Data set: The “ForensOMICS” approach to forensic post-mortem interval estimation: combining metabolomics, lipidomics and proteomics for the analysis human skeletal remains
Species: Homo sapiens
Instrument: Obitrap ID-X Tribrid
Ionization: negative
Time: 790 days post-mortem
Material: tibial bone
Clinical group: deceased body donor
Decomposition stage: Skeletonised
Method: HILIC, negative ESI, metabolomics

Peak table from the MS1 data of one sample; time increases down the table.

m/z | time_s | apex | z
685.340 | 802 | 3.1e4 | -
1068.735 | 802 | 3.0e4 | -
561.346 | 802 | 2.6e4 | -
601.377 | 802 | 2.3e4 | -
531.371 | 803 | 2.9e4 | -
730.811 | 804 | 2.5e4 | -
873.607 | 804 | 7.0e4 | -
826.587 | 804 | 2.7e4 | -
760.525 | 804 | 2.3e4 | -
689.391 | 804 | 2.3e4 | -
780.564 | 804 | 2.3e4 | -
938.701 | 805 | 2.7e4 | -
1122.886 | 805 | 2.2e4 | -
637.322 | 805 | 2.4e4 | -
660.822 | 811 | 2.2e4 | -
492.819 | 812 | 2.3e4 | -
727.387 | 814 | 3.5e4 | -
1053.797 | 815 | 2.3e4 | -
641.840 | 816 | 2.2e4 | -
1069.807 | 817 | 2.5e4 | -
913.678 | 817 | 4.1e4 | -
1151.879 | 819 | 2.2e4 | -
987.693 | 820 | 8.8e4 | -
1078.837 | 820 | 4.7e4 | 1
834.654 | 820 | 3.5e4 | 1
1056.776 | 820 | 3.4e4 | -
938.700 | 820 | 3.1e4 | 1
941.777 | 820 | 2.6e4 | -
685.339 | 820 | 2.4e4 | -
826.586 | 821 | 2.7e4 | -
873.699 | 821 | 3.0e4 | -
1077.834 | 822 | 6.3e4 | -
937.700 | 822 | 5.3e4 | -
1180.852 | 822 | 2.4e4 | -
988.695 | 822 | 5.9e4 | -
716.837 | 823 | 2.5e4 | -
421.324 | 823 | 2.5e4 | -
827.584 | 824 | 3.3e4 | -
907.882 | 824 | 3.1e4 | -
946.650 | 824 | 2.8e4 | -
997.817 | 827 | 3.0e4 | -
830.535 | 828 | 2.2e4 | -
421.279 | 830 | 2.6e4 | -
721.409 | 831 | 2.3e4 | -
502.849 | 832 | 4.0e4 | -
1068.809 | 832 | 2.5e4 | -
637.321 | 833 | 2.5e4 | 2
1179.849 | 834 | 2.5e4 | -
1067.808 | 834 | 3.1e4 | -
981.672 | 834 | 2.9e4 | -
1169.862 | 835 | 2.4e4 | -
981.760 | 836 | 3.6e4 | -
690.765 | 836 | 3.1e4 | -
989.789 | 837 | 9.6e4 | -
1055.774 | 837 | 3.9e4 | -
1181.893 | 837 | 2.9e4 | -
1015.818 | 839 | 2.7e4 | -
556.875 | 840 | 2.3e4 | -
570.337 | 842 | 2.3e4 | -
826.740 | 842 | 2.2e4 | -
875.609 | 843 | 2.4e4 | -
980.759 | 843 | 6.9e4 | -
1111.854 | 843 | 3.5e4 | -
1076.814 | 844 | 2.3e4 | -
936.697 | 846 | 2.4e4 | -
823.616 | 846 | 2.4e4 | -
524.848 | 846 | 2.2e4 | -
1127.813 | 847 | 2.5e4 | -
990.791 | 848 | 4.3e4 | -
592.836 | 849 | 2.4e4 | -
945.644 | 851 | 3.7e4 | -
685.339 | 851 | 2.4e4 | -
798.424 | 851 | 2.4e4 | -
909.898 | 853 | 2.5e4 | -
1109.854 | 857 | 4.7e4 | -
1121.884 | 858 | 5.2e4 | -
946.649 | 858 | 2.4e4 | -
1110.857 | 860 | 3.6e4 | -
441.890 | 860 | 2.3e4 | -
1112.855 | 862 | 2.4e4 | -
1179.848 | 862 | 2.3e4 | -
412.271 | 864 | 2.6e4 | -
509.878 | 865 | 3.0e4 | -
1122.885 | 865 | 2.5e4 | -
875.611 | 868 | 2.3e4 | -
1170.863 | 869 | 2.3e4 | -
1119.880 | 870 | 9.2e4 | 1
956.648 | 870 | 2.6e4 | -
1016.821 | 870 | 2.3e4 | -
1015.818 | 875 | 2.4e4 | -
832.760 | 876 | 2.3e4 | -
945.645 | 882 | 3.7e4 | -
421.324 | 884 | 2.8e4 | -
751.407 | 891 | 2.2e4 | -
1128.815 | 895 | 2.3e4 | -
